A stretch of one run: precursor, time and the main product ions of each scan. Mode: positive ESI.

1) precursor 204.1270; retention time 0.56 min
85.0349 100
146.0619 36
84.0517 34
188.0747 32
132.0867 23
144.0876 21
118.0730 19
84.0862 19
199.9952 18
84.9680 17
143.0792 15
204.1243 15
102.9751 14
130.0692 14

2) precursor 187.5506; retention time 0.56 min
84.0519 100
130.0560 39
140.0080 32
118.0717 32
143.0803 19
118.9732 16
84.9688 11
90.9539 11
82.0354 10
121.9743 10
130.9904 10
177.0318 10
176.0276 10
176.9852 10

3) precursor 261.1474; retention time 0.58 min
86.1033 100
132.1073 28
84.0524 25
87.1064 6
84.0876 6

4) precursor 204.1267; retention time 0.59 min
85.0353 100
118.0699 43
146.0636 32
84.0532 21
143.0745 19
115.0596 18
204.1302 15
84.9661 14
184.9768 11
188.0780 10
182.9827 7
132.0874 7
86.9965 6
76.0492 6

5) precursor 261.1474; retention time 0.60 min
86.1034 100
132.1075 33
84.0516 17
87.1068 13
84.9679 9
176.0271 8
134.0500 7
172.9561 5
216.0337 5
139.0545 5
194.9491 5
158.0112 5
245.8984 4
132.0893 4

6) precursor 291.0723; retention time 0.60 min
120.0862 100
159.0335 73
291.0742 28
172.9585 24
130.0578 22
84.0503 16
98.0993 16
157.0841 16
127.0477 15
168.9992 15
265.9046 15
175.1176 14
252.9530 14
262.8744 14

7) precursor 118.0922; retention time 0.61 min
103.0603 100
118.0924 80
104.0018 45
91.0595 30
105.0489 28
97.0016 25
95.0562 20
93.0771 13
94.9942 11
80.0570 6
102.0383 6
79.0613 6
90.9902 6
77.0448 5

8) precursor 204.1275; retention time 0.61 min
85.0354 100
118.0714 43
146.0647 42
143.0772 17
204.1301 15
132.0863 14
174.9916 12
144.0864 11
115.0597 11
98.1024 10
184.9745 10
142.0703 10
84.0916 8
158.9937 8

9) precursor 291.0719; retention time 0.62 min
159.0309 100
120.0866 41
128.9925 18
190.9649 17
97.0161 15
136.0788 15
81.0405 13
103.0595 13
138.0575 13
163.0405 13
246.9258 13
107.0567 12
84.0539 12
123.0275 12

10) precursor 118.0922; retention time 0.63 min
118.0923 100
103.0615 79
104.0019 42
91.0603 14
80.0557 11
114.0144 11
104.0495 10
105.0517 10
95.0547 8
102.0201 8
102.9770 7
113.0052 7
85.9925 7
92.0561 7

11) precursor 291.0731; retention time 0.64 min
120.0867 100
159.0327 82
103.0615 33
84.0520 32
122.0343 24
139.0586 22
161.0448 21
144.0486 18
163.9720 18
213.9454 18
219.9743 17
234.9531 17
136.9384 16
183.0230 16

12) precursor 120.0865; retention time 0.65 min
103.0605 100
120.0868 86
91.0615 18
105.0503 18
97.0022 10
93.0521 8
77.0470 7
78.9928 6
95.0556 6

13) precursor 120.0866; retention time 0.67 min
103.0609 100
120.0871 96
95.0565 25
91.0609 25
105.0516 16
97.0004 11
93.0782 10
104.0652 7
118.0715 7
115.0129 5
105.0806 4

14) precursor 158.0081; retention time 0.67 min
142.9899 100
106.9994 39
97.0141 37
79.0050 32
133.9855 26
104.0039 16
115.0133 13
116.9838 12
143.9861 12
90.9570 12
125.0079 12
131.9803 12
152.9667 9
152.9561 9

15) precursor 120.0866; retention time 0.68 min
103.0602 100
120.0862 86
105.0505 23
91.0614 14
95.0549 9
104.0629 8
97.0012 8
93.0782 7
78.9930 7
102.0526 5

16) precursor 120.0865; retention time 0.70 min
103.0610 100
120.0871 59
105.0516 21
97.0022 14
91.0603 13
93.0776 10
104.0641 9
95.0551 5

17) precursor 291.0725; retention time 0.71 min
159.0335 100
84.9687 42
120.0863 42
161.0516 20
190.9630 19
218.9497 19
179.0986 18
119.0064 17
137.0177 16
158.1038 16
90.9547 15
168.8676 15
172.9992 15
190.0248 15

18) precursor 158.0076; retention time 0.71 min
142.9902 100
97.0149 65
133.9871 53
125.0112 21
79.0039 21
104.0001 21
134.9849 15
124.9728 14
90.9524 13
96.9986 10
131.9803 10
143.9877 9
116.9806 8
78.0206 7

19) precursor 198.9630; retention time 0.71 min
174.9772 100
176.9828 44
192.9912 41
156.9702 27
84.0518 23
158.9844 23
128.0365 14
194.9971 13
157.0207 13
90.9522 12
123.9347 12
118.9838 11
146.0149 11
171.9864 10

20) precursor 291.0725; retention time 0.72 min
159.0340 100
120.0865 45
98.9833 26
84.0515 21
160.0313 21
263.9056 19
210.9236 19
291.0747 16
118.9255 15
170.9671 14
235.1905 14
134.0208 14
211.0076 14
202.9345 13

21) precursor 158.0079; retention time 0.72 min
142.9903 100
133.9864 69
97.0138 25
90.9556 21
107.0010 19
125.0079 15
104.0038 12
116.9841 11
115.9737 10
93.0271 9
134.9470 8
114.9624 7
142.9641 7
74.9367 7

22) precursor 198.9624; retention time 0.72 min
174.9850 100
192.9911 61
106.9994 57
84.9653 50
156.9704 31
194.9924 28
152.9565 25
138.9640 23
102.9782 22
176.9843 21
140.9623 21
188.9795 19
190.9639 19
84.0532 18

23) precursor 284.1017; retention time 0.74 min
152.0619 100
153.0464 27
135.0356 15
110.0407 11
263.9056 5
174.9879 4

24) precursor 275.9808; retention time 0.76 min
234.9574 100
252.9666 26
198.9360 22
195.9185 13
235.9585 12
203.9429 12
229.0133 11
201.9541 10
216.9472 10
260.8444 9
102.9780 8
204.9481 8
228.9141 8
84.9680 7

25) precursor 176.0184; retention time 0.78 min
84.9668 100
97.0151 53
79.0045 29
106.9972 29
172.9733 27
138.9686 22
170.9674 22
102.9750 21
130.1043 21
106.9731 21
152.9565 21
156.9675 20
146.9998 19
131.0121 19

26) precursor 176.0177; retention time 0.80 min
84.9674 100
156.9644 88
79.0068 46
88.0281 46
102.9748 46
170.9705 38
152.9563 31
153.9610 27
154.9503 27
164.9846 26
95.0178 25
134.9507 25
97.0116 24
125.0043 24

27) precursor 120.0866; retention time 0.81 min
103.0606 100
120.0871 98
95.0554 16
105.0514 14
91.0618 13
77.0466 9
93.0762 7
104.0626 5
97.0012 5

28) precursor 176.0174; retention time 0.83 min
84.9672 100
116.9351 37
102.9776 28
156.9725 25
100.9988 21
138.9670 18
136.9347 17
164.0226 15
116.0761 14
171.0291 13
153.9163 13
116.9886 12
118.9495 12
74.9828 12

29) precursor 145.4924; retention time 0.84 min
142.9899 100
104.0021 28
84.9650 24
133.9883 23
97.0030 14
102.9793 14
84.0879 13
100.1193 12
134.9472 12
143.9892 10
85.9703 10
77.9488 9
98.9651 9
135.0111 9

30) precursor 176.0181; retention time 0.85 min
84.9668 100
84.0519 38
116.0744 34
158.9752 32
106.9999 28
79.0054 26
138.9568 25
156.9706 24
97.0118 22
125.0072 19
153.0180 15
104.0072 15
132.0638 14
90.9551 14

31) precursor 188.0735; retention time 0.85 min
118.0720 100
143.0775 71
84.9666 34
115.0604 32
125.0102 28
146.0688 26
171.0696 22
95.0192 21
118.9470 21
176.9852 18
171.9842 18
158.9788 18
102.9765 16
100.9472 16

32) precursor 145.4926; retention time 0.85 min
142.9903 100
133.9863 61
104.0031 28
134.9461 19
115.9742 18
84.0850 15
109.0385 15
84.9663 14
91.0610 13
84.0557 13
100.1240 12
116.9934 10
124.9801 10
76.0475 8

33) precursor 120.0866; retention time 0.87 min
103.0608 100
120.0864 65
105.0502 17
91.0608 17
97.0017 12
95.0562 11
77.0467 6
93.0754 6
78.9940 5
104.0632 4

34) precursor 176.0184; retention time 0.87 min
156.9690 100
158.9751 85
84.9671 76
97.0146 69
96.9992 41
135.0030 41
79.0045 36
106.9970 34
116.9365 32
170.9654 32
100.9975 29
130.0385 22
167.0111 22
90.9543 21

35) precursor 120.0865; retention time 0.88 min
103.0603 100
120.0863 88
105.0505 30
91.0606 17
93.0774 16
95.0559 10
97.0024 9
104.0635 6
78.9924 5

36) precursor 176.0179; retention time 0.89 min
97.0143 100
84.9660 94
110.9168 60
168.9689 46
136.9402 37
156.9711 35
131.0067 28
106.9989 26
94.9924 25
112.9819 25
147.0094 25
124.1266 22
158.0958 22
74.9838 21

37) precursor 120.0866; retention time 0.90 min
103.0607 100
120.0865 63
105.0519 18
91.0612 15
97.0014 7
104.0637 6
95.0548 5
93.0758 5

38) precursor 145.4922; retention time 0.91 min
142.9903 100
133.9884 44
84.9659 41
115.9753 39
104.0045 21
84.0564 13
115.0098 11
128.0553 10
92.9896 10
121.9688 9
134.0870 9
78.9895 9
81.0212 8
124.9724 8

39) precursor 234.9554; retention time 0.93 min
234.9543 100
216.9462 13
204.9505 12
84.9669 9
190.9683 8
137.0265 8
186.9451 7
153.0223 7
203.9479 6
83.0997 6
101.0003 6
98.9843 6
201.9200 6
167.9407 6

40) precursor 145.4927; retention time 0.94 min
142.9906 100
133.9851 54
84.9675 35
143.9900 14
94.9978 10
102.9781 9
84.0525 9
86.9667 9
85.9672 8
134.9812 8
87.0689 8
98.9846 8
134.1602 7
103.9992 7

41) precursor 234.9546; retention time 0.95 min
234.9543 100
216.9483 42
186.9387 21
169.9363 21
160.9218 16
204.9519 16
119.0070 14
142.9717 13
185.9398 13
162.9882 12
198.9285 12
152.9599 11
174.9493 11
171.1131 11

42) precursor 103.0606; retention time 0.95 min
84.9653 100
103.0614 57
77.0444 36
95.0560 34
88.0298 15
76.0389 13
82.0730 10

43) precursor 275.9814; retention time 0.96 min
234.9545 100
252.9669 41
84.9652 19
216.9469 12
198.9366 10
193.0060 9
152.9601 8
188.9766 8
204.9574 6
186.9422 6
212.9601 6
253.9607 5
174.9895 5
134.9480 5

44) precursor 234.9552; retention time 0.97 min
234.9547 100
216.9456 20
204.9528 15
203.9467 14
84.9683 11
183.9159 10
172.9641 9
202.9508 8
152.9313 7
169.9354 7
179.9283 7
194.9580 6
109.0553 6
168.9644 6

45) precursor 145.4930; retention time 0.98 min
133.9863 100
142.9889 63
115.9746 16
124.9800 15
143.9902 14
84.9664 12
84.0849 9
105.9475 8
121.9695 8
135.0380 8
136.9394 8
97.9713 8
99.0082 7
117.0583 7

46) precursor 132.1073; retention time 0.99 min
84.9666 100
86.1040 83
103.0592 28
115.9783 12
85.0547 11
88.0163 11
98.0029 9
74.9425 8
115.0072 8
99.0137 7
116.9378 7
120.9913 6
103.9897 6
116.0089 6

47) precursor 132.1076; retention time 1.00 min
84.9659 100
86.1026 76
120.9827 16
105.0068 16
124.9796 14
93.0277 14
86.9657 13
87.1056 10
103.0591 10
104.9857 9
97.0060 8
110.0203 8
85.0524 8
113.0041 8

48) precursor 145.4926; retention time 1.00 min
142.9902 100
133.9841 50
143.9877 15
124.9787 13
84.9651 10
76.9901 9
125.9763 8
134.9829 7
85.9910 7
91.0591 7
116.9391 6
106.9700 6
100.0537 6
86.9504 5

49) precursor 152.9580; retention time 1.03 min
152.9569 100
134.9486 92
117.9675 20
125.0364 19
105.0063 18
125.0088 18
137.0470 18
136.9375 16
110.9725 16
109.0482 15
107.0028 14
115.0240 14
91.0604 14
110.0378 14

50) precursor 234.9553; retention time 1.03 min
234.9542 100
198.9336 16
84.9681 16
204.9539 13
167.9250 11
216.9492 10
203.9428 10
230.9315 10
88.9982 7
134.9814 7
168.9299 7
146.0271 7
160.9094 7
180.9204 7

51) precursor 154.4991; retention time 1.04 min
142.9894 100
133.9863 58
104.0026 35
152.9580 26
134.9484 17
137.0408 15
97.0003 15
150.9761 14
136.9389 10
124.9784 10
81.0534 9
129.0167 9
135.1239 9
99.0007 8

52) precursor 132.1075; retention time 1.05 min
86.1039 100
84.9667 86
104.0020 32
102.9739 26
97.0048 15
113.9668 13
82.9874 10
95.0550 10
127.0060 9
106.9950 9
118.9682 8
116.0102 8
78.9870 7
99.0093 7

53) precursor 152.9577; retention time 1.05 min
152.9567 100
134.9489 60
97.0128 38
104.0026 27
142.9894 25
135.0371 24
79.0046 22
110.0421 22
116.9387 20
77.0105 18
82.0377 16
110.0222 16
128.0270 14
106.0130 12

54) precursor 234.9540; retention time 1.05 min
234.9556 100
169.9361 18
216.9384 17
136.9342 10
168.9281 10
178.9198 10
170.9425 9
102.9783 9
110.0773 8
105.9168 8
186.9357 8
183.0268 7
116.0219 7
152.9332 7

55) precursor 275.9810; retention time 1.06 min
234.9545 100
252.9669 24
84.9652 15
216.9417 11
235.9540 7
102.9778 7
170.9700 6
253.9642 6
183.9146 6
198.9380 5
152.9543 5
203.9407 5
194.9130 4
185.9310 4

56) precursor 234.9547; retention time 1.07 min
234.9582 100
216.9454 30
203.9435 21
174.9902 13
169.9388 13
150.9699 11
204.9508 11
177.0160 11
213.9294 11
216.9151 11
179.9732 10
199.9391 10
201.9206 10
177.9721 9

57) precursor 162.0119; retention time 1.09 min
142.9901 100
104.0005 45
84.9664 37
152.9605 32
133.9849 27
123.0085 22
93.0267 15
98.9760 14
155.9562 14
102.9839 13
127.0254 13
100.9384 12
97.0021 12
131.9742 12

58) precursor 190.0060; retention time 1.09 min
84.9666 100
86.1065 23
174.9796 21
170.9697 18
176.9892 14
100.9971 13
125.0115 12
95.0207 9
98.9800 9
128.0268 8
140.9728 7
107.9524 7
116.9378 7
118.0667 7

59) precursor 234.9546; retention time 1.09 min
234.9533 100
203.9442 14
216.9527 12
84.0891 11
188.9864 9
198.9367 9
201.9286 9
84.9669 8
193.9870 8
90.9510 7
186.9340 7
163.0330 7
177.0120 7
183.9155 7

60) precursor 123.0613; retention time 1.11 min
80.0574 100
123.0612 97
104.0033 38
96.0501 30
97.0130 19
115.0086 15
79.0062 15
98.9943 13
81.0626 13
105.0776 13
120.0872 11
96.9976 10
79.0253 9
77.0459 9

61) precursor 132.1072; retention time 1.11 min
84.9657 100
102.9758 28
86.1043 26
103.0641 15
104.0016 13
115.9758 12
113.0007 9
106.0015 8
97.9947 8
120.9879 8
91.0613 7
128.9840 7
78.9787 6
85.9740 6

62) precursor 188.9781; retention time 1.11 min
118.0716 100
84.9668 67
102.9771 46
143.0763 44
91.0591 28
146.0670 26
121.9728 21
119.0765 15
131.9796 15
162.0045 15
170.0627 14
188.9799 14
170.9727 13
171.0652 11

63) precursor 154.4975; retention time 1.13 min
142.9887 100
133.9869 48
137.0382 26
124.9816 14
113.0076 13
104.0054 13
143.9966 10
134.1123 9
134.9527 8
133.9658 8
152.9545 8
110.0007 8
110.0774 7
78.9923 7

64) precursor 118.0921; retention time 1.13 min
104.0025 100
94.9978 51
103.0615 39
97.0015 29
118.0911 21
85.9932 8
104.9965 7
95.9978 7
105.0494 6
84.9683 6
115.0124 6
74.9861 5
91.0627 5

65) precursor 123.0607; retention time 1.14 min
123.0622 100
80.0571 79
96.0520 23
104.0014 19
118.0067 9
97.0299 9
99.0106 8
79.0010 7
79.0521 7
80.9851 7
78.0424 6
106.0314 6
110.0229 6
74.9855 6

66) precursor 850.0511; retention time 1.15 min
807.9976 100
675.9813 19
808.9966 19
245.9395 17
319.9308 10
471.9694 8
175.9962 7
451.9609 7
676.9851 7
563.9732 6
243.9452 6
543.9598 6
810.0035 6
246.9256 6

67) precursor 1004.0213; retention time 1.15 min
84.0877 100
943.9841 27
86.1050 25
102.9752 20
84.9657 18
922.0085 12
321.9308 9
319.9491 9
85.0935 9
691.2404 7
339.9385 7
433.9094 6
729.2804 5
800.1267 5

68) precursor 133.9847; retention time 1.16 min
133.9833 100
124.9849 35
104.0003 27
108.0039 19
76.9892 16
116.9401 15
94.9971 13
106.0003 12
92.9586 10
125.9848 10
116.0490 9
115.9728 9
93.0243 8
106.9698 8

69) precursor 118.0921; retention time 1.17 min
104.0012 100
94.9957 33
118.0956 20
97.0026 14
93.0754 10
104.9991 10
103.9769 9
113.0082 8
98.0001 8
85.9931 7
76.9872 6
115.0072 6
105.9983 6
78.9907 5

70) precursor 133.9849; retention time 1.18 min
133.9843 100
124.9827 46
97.0027 31
116.9370 31
88.9594 23
86.1040 21
118.0773 20
125.1083 20
123.0155 20
104.0003 19
87.1076 17
105.0503 16
117.9730 12
114.0065 12

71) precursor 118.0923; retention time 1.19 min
104.0017 100
118.0915 44
94.9974 41
97.0024 33
113.0072 23
103.0616 16
87.9895 11
105.0028 10
85.9932 8
76.9870 6
101.1153 6
78.9895 5
101.0479 5

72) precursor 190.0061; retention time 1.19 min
84.9669 100
158.9887 23
86.1050 21
119.0086 14
171.0732 12
174.9756 12
106.0328 9
117.0269 9
173.0002 9
143.0840 9
108.0141 9
135.9604 8
102.9788 8
106.9340 8

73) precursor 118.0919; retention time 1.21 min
104.0025 100
118.0935 28
85.9927 14
94.9978 13
85.9806 8
112.9949 7
103.0626 7
97.0106 7
104.1423 7
116.0245 6
88.9891 6
95.1336 6
85.0367 5
105.0505 5

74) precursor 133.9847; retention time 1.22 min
133.9863 100
124.9810 33
97.0138 26
106.9691 24
116.9384 22
104.0030 17
115.9759 14
104.9989 13
74.9825 11
125.9771 11
99.0059 9
124.9581 8
92.0682 7
115.0062 7

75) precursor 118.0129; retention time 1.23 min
104.0019 100
96.9989 22
78.9950 13
94.9908 11
113.0092 11
85.9920 11
98.0034 10
87.9874 9
93.0770 9
84.9659 8
105.0013 8
76.9347 8
103.0600 7
95.0540 7

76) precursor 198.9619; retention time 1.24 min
174.9809 100
176.9851 44
84.9682 36
170.9712 35
192.9892 35
194.9946 29
138.9709 25
158.9792 23
156.9795 16
97.0147 15
180.9678 15
152.9573 15
148.0091 12
156.8183 10

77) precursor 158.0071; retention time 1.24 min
142.9901 100
133.9849 43
97.0130 17
106.9974 11
143.9877 11
113.0367 8
104.0028 8
124.9803 7
115.9755 7
90.9541 6
134.9493 4
134.9825 4
79.0055 4

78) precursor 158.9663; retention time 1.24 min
143.9891 100
97.0142 79
79.0033 52
134.9845 51
125.0084 47
144.9848 35
142.9868 32
113.0367 32
90.9542 26
106.0014 26
106.9969 21
107.9581 19
116.9697 19
115.0111 14

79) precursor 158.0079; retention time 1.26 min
142.9900 100
133.9862 38
97.0139 24
113.0325 5
90.9549 5
106.9710 5
134.9843 5
94.9961 5
115.9803 5
124.9784 4
154.9471 4
135.9468 4
139.1095 4

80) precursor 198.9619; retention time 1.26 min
174.9776 100
176.9834 45
188.9783 28
84.9672 25
194.9899 22
156.9705 18
192.9871 12
192.9607 12
170.9667 12
158.9732 12
175.9776 10
138.9621 9
146.9700 9
154.9470 7

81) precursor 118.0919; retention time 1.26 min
104.0035 100
118.0928 39
94.9973 29
113.0067 16
76.9896 12
78.9931 11
115.0131 9
85.9914 6
87.9825 5
97.0139 5
112.9880 5
106.9972 4

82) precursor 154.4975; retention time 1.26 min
142.9892 100
133.9859 44
152.9589 26
104.0023 25
136.9383 22
113.0053 13
137.0425 13
115.0802 11
78.9939 11
95.0899 10
110.0026 10
135.0531 9
96.9928 9
116.9337 8

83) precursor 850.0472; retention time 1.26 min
807.9972 100
245.9388 18
808.9990 14
175.9935 13
246.9230 12
675.9789 11
266.9298 8
543.9603 8
695.9882 8
182.9812 8
319.9349 7
299.9322 6
95.0166 6
563.9749 6

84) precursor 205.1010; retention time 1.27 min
118.0716 100
143.0793 46
146.0641 44
132.0872 44
144.0838 28
188.0748 27
115.0604 23
117.0771 15
91.0598 12
84.9663 11
130.0698 9
142.0699 9
189.0731 8
184.9709 6

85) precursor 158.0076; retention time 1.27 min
142.9889 100
133.9859 54
124.9801 27
97.0135 18
79.0028 11
152.9593 10
151.9918 8
115.0101 8
104.0003 7
116.9803 7
143.9887 7
134.9466 7
106.9996 6
76.9862 6

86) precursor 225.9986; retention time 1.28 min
174.9900 100
184.9730 50
84.9682 24
113.9739 22
118.9483 20
156.9836 18
148.0090 18
117.0086 18
158.9923 15
116.9904 14
111.9749 14
164.9372 14
177.0070 14
117.9801 13

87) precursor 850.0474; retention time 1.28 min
808.0018 100
245.9400 30
809.0060 22
675.9726 16
246.9261 12
201.9680 11
243.9452 11
431.9475 10
247.9369 9
676.9902 9
248.9165 9
95.0160 9
182.9768 9
523.9480 8

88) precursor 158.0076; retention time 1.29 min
142.9893 100
133.9859 56
124.9809 25
97.0035 17
97.0131 15
106.9984 14
90.9553 10
134.9897 9
113.0339 7
134.9468 7
104.0038 6
79.0032 6
131.9796 5
152.9597 5

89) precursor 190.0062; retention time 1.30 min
84.9670 100
102.9774 20
74.9608 15
179.9679 14
170.9699 13
118.0653 13
88.9579 12
139.9623 12
87.0000 12
152.9531 12
128.9570 11
91.0599 11
87.1014 11
103.0631 11

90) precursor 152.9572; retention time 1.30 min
152.9589 100
134.9493 46
125.0084 44
97.0127 42
116.9379 34
107.0027 29
104.0024 28
142.9870 24
79.0052 20
110.9804 20
84.0176 18
90.0212 18
91.0329 16
110.0643 16

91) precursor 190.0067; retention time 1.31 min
84.9666 100
102.9753 31
152.9567 24
174.9790 23
144.0838 17
172.9823 12
120.9907 12
91.0584 11
131.0419 11
131.9547 10
91.9603 10
143.0769 10
162.9913 9
113.0065 9

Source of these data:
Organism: Mus musculus
Instrument: impact
Material: ear tissue, lesion-adjacent edge or matched edge
Treatment: uninfected control
Time: 8 weeks post-infection
Extract: aqueous (50% methanol)
Title: Leishmania major ear infection Apr 2017
Keywords: cutaneous leishmaniasis, ear
